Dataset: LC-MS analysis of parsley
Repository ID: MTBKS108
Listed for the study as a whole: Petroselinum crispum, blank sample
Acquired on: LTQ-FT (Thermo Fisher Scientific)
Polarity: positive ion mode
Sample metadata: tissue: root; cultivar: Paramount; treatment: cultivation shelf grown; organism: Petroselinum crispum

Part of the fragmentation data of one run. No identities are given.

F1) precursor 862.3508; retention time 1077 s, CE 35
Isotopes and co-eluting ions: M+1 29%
572.495 100
641.539 48
656.440 60
671.753 42
684.157 43

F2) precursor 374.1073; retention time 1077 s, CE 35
135.989 7
164.948 16
182.037 100
244.040 5
286.224 5
311.851 20
328.178 15
329.117 6
346.084 7
354.019 7
355.365 16
356.015 57
356.920 7
364.001 7

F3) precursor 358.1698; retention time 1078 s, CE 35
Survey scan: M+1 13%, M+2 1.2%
114.910 6
208.884 15
258.081 6
258.814 32
294.337 23
294.978 100
340.129 5
340.759 42

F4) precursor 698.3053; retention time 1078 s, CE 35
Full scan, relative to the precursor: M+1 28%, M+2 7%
325.265 17
360.062 31
492.246 28
530.161 100
536.241 65
646.639 38
681.632 31
682.297 58

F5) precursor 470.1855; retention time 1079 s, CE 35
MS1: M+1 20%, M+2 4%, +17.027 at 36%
245.242 41
258.757 31
263.024 44
323.009 100
337.973 83
338.874 87
342.306 42
365.312 29
366.294 29
372.414 29
374.414 48
381.419 69
425.294 68
453.328 76

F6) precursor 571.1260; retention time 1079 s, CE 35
363.201 5
379.156 39
395.034 9
397.173 4
467.111 6
491.334 7
535.165 9
553.272 100

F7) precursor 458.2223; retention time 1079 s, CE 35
160.035 33
182.046 13
250.094 90
258.943 63
295.124 74
320.840 13
328.977 100
346.709 17
354.060 19
362.329 25
412.233 19
439.997 22
441.393 14
448.815 17

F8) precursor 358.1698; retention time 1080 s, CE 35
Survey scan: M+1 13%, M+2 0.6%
114.978 8
209.014 12
257.928 4
258.869 38
295.041 100
340.104 10
340.774 44

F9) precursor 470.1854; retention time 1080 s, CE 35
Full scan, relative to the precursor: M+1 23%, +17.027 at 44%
239.072 7
244.922 36
261.861 7
265.105 7
276.833 8
294.950 17
308.779 7
339.081 24
342.087 32
374.286 12
381.138 8
425.196 70
427.154 10
453.128 100

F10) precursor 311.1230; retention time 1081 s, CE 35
129.933 6
136.036 4
182.120 100
222.874 5
251.285 5
265.094 12
282.948 12
293.110 23
293.993 8

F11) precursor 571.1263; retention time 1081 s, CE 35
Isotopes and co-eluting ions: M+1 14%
362.054 6
379.185 66
395.104 9
397.278 4
462.829 6
467.283 5
535.181 22
552.672 12
553.273 100

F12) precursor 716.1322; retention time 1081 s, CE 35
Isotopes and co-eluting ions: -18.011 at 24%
260.059 30
376.111 19
557.633 100
584.182 23

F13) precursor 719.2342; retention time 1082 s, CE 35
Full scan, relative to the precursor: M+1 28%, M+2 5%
379.119 48
539.132 19
558.127 50
591.226 27
647.351 100

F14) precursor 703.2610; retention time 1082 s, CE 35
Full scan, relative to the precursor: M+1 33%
363.146 47
393.323 79
499.491 34
511.260 100
521.474 29
522.810 34
528.164 32
532.211 53
574.252 36
685.443 16

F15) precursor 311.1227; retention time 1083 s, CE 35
129.978 5
136.011 5
182.137 100
188.161 7
209.074 4
215.072 6
251.108 11
265.052 32
270.030 6
274.991 8
276.194 5
282.918 13
293.217 55
294.120 15

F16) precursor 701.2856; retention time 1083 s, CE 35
265.132 5
463.246 6
489.127 15
530.646 100
534.771 10
535.406 31
567.254 8
572.171 7
585.867 4
611.136 22
682.049 6
683.065 15

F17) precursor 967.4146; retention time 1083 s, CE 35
948.663 100

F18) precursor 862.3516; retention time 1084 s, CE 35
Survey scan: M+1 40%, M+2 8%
519.982 75
730.534 100

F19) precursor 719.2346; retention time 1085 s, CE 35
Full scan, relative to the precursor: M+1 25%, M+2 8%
380.735 26
396.996 8
528.602 7
574.514 6
587.008 14
615.532 6
652.434 100

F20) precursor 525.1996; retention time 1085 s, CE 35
165.103 17
166.056 9
182.040 100
183.091 41
184.074 9
395.165 11
396.183 12

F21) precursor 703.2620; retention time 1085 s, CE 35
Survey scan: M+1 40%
363.031 61
513.223 19
532.758 84
571.207 12
654.222 25
668.394 38
685.006 100

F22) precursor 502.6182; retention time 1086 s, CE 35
148.968 21
181.916 29
264.210 36
303.226 9
321.193 29
326.238 32
329.015 28
332.202 19
372.986 100
395.227 12
398.185 37
459.047 14
472.354 40
484.040 15

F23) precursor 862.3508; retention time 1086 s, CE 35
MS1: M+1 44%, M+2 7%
617.976 74
817.402 100

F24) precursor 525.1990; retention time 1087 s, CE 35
164.986 24
166.026 8
182.071 100
183.042 51
184.071 4
395.092 12
396.139 18

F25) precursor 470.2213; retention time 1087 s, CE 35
182.086 20
243.845 8
261.901 92
267.161 6
291.838 23
295.028 50
337.346 19
337.966 100
340.159 22
341.126 47
352.258 8
380.206 6
424.125 12
452.428 7

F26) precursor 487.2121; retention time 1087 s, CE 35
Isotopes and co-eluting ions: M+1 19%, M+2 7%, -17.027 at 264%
147.902 44
230.908 47
238.080 26
248.783 100
288.161 15
339.228 19
358.154 16
359.110 46
399.074 24
407.414 29
424.266 24
443.219 41
444.255 31
451.463 24

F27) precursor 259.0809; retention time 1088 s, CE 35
129.984 100

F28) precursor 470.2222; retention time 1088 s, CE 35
261.089 8
261.926 38
291.971 7
294.957 38
295.984 6
311.996 5
337.901 100
338.713 7
341.177 10
424.035 17

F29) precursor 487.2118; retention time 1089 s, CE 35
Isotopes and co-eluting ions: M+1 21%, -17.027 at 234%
147.156 34
148.114 62
231.019 59
248.832 100
255.819 35
308.209 25
339.208 25
358.963 99
373.073 39
398.079 14
407.046 18
442.051 32
469.075 21
479.055 24

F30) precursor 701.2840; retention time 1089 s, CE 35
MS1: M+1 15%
286.147 5
294.233 11
337.187 16
360.817 10
395.486 7
530.514 100
531.263 23
538.944 13
610.978 4
656.258 8
682.194 6
683.236 9

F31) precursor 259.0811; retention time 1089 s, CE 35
129.967 100

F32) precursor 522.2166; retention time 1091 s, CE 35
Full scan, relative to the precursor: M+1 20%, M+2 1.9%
165.079 16
181.992 100

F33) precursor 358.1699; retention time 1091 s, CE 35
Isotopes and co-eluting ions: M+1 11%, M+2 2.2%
114.975 6
208.995 7
210.027 7
258.238 5
258.859 19
259.935 26
286.195 5
294.275 24
294.984 62
296.031 100
313.162 21
315.046 5
341.677 55

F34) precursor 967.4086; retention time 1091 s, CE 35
445.986 100
921.821 92
948.936 50
950.766 71

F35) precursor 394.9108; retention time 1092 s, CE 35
364.051 26
365.165 100

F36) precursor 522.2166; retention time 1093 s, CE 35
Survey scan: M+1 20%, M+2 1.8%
165.036 16
182.024 100

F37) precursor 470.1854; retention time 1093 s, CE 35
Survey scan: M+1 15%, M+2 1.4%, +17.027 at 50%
182.205 6
262.206 30
294.890 45
322.081 7
337.146 8
338.011 100
339.935 10
340.943 13
360.206 7
379.269 17
423.422 12
424.061 6
451.216 4
452.265 12

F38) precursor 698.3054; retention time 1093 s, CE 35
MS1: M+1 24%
359.257 29
364.350 88
518.281 58
589.386 36
591.131 71
682.255 100

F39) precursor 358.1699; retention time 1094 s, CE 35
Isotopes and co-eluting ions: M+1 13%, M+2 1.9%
115.113 12
178.871 5
208.887 11
210.004 8
258.288 13
259.007 22
259.826 34
286.197 6
294.332 52
295.140 74
296.009 100
313.125 31
341.084 33
341.754 59

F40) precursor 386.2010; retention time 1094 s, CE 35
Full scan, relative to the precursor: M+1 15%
165.075 10
182.064 100
205.035 7
240.997 21
257.127 22
258.987 22
295.248 29
331.702 7
339.706 7
340.925 28
342.247 16
365.654 20
367.879 47
369.226 16

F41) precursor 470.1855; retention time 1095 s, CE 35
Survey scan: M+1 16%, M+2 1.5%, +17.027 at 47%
241.262 8
244.054 24
262.107 48
291.966 18
295.167 53
337.279 18
338.016 100
339.983 21
340.799 20
365.239 9
379.099 15
380.235 9
424.270 10
451.737 19

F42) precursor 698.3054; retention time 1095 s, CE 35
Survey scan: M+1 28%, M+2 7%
270.830 32
281.172 73
359.101 100
393.236 54
448.258 99
476.966 65
518.167 86
537.116 50
565.016 77
566.973 56

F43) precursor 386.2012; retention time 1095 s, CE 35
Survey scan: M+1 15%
130.072 21
135.997 14
175.108 31
182.113 100
258.314 34
258.982 24
281.850 19
295.231 93
324.362 18
339.865 31
340.776 19
342.027 14
366.022 58
367.919 54

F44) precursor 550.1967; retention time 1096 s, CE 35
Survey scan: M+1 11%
225.113 18
253.283 35
262.118 64
354.257 14
375.402 44
376.223 81
379.851 100
388.171 41
418.420 25
421.121 62
426.903 15
506.295 63
530.139 23
532.192 71

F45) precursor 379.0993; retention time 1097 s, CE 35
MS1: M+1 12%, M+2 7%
129.065 18
180.975 9
247.099 100
249.306 5
302.196 6
305.324 49
306.320 5
323.259 9
330.951 5
334.221 16
343.087 11
360.400 45
361.300 38
370.821 5

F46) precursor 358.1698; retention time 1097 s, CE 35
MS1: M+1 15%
258.714 12
271.135 14
272.108 7
289.016 17
294.154 41
294.893 22
296.007 24
297.023 22
306.944 12
324.086 20
324.868 100
337.205 8
341.753 34
342.885 76

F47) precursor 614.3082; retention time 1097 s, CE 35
323.371 9
404.991 8
422.444 19
433.133 25
438.036 11
482.176 11
484.720 6
485.435 18
506.033 9
508.137 11
523.094 100
539.397 21
567.615 9
568.531 6

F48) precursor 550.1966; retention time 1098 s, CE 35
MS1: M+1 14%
181.964 35
358.120 44
376.015 64
379.107 45
401.997 65
412.398 52
421.344 60
423.101 30
476.851 42
498.373 56
504.141 100
513.369 76
531.866 87
532.774 44

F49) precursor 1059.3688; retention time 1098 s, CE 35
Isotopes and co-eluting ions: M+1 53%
824.075 100
845.497 83

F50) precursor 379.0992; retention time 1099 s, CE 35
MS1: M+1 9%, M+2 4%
129.098 11
181.026 7
217.112 7
247.091 100
264.743 25
288.922 5
305.364 38
321.021 11
331.012 17
334.156 8
335.190 16
350.970 6
360.362 8
361.284 21

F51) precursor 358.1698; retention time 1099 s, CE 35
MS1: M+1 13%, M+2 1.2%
198.071 11
258.886 12
259.812 19
271.231 19
289.056 20
294.141 57
294.975 28
295.970 45
296.971 29
306.792 12
323.881 11
324.912 100
341.843 58
342.926 87

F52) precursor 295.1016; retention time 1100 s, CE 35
97.040 34
115.028 73
132.869 60
144.966 55
174.970 20
205.067 22
214.176 12
228.234 28
241.082 48
249.044 33
250.972 16
259.155 86
276.186 19
277.073 100

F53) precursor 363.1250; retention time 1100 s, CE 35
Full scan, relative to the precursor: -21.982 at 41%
182.110 100
231.128 47
234.113 23
272.280 11
273.111 45
275.140 22
296.080 22
315.108 72
316.217 90
317.069 33
333.299 85
335.117 15
344.071 33
345.143 79

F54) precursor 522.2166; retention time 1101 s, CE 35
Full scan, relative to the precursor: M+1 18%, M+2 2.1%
164.946 13
166.009 5
182.037 100
183.100 30
395.181 10

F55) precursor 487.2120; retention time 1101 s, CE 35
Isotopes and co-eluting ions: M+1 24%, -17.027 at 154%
147.085 100
182.015 58
245.248 20
260.043 24
279.013 23
365.075 31
372.162 26
383.048 41
393.150 27
396.898 59
411.827 85
441.334 66
459.934 75
469.022 31

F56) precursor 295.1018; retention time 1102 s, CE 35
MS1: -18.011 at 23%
96.998 25
114.965 97
132.935 39
145.044 47
214.031 37
228.093 20
228.742 42
241.094 39
249.055 60
250.017 18
258.988 100
271.190 43
276.231 23
277.137 91

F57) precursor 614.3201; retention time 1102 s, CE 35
267.336 14
317.280 36
331.980 38
391.888 37
401.105 23
406.292 34
433.336 34
443.756 47
444.883 17
480.111 13
484.749 20
505.978 40
570.387 40
596.389 100

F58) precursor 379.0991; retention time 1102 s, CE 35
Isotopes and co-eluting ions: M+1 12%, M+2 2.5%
129.063 13
233.966 12
247.146 49
248.066 18
249.949 16
251.081 46
305.280 100
306.192 18
308.076 11
321.352 10
334.099 13
336.039 56
361.236 22
362.191 36

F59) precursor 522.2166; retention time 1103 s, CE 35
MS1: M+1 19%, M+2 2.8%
165.031 15
166.058 5
182.025 100
183.019 25
352.300 10

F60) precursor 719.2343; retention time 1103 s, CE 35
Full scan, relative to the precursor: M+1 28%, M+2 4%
340.833 25
488.988 41
527.113 27
557.738 27
569.786 70
587.238 100
621.102 77
658.953 25
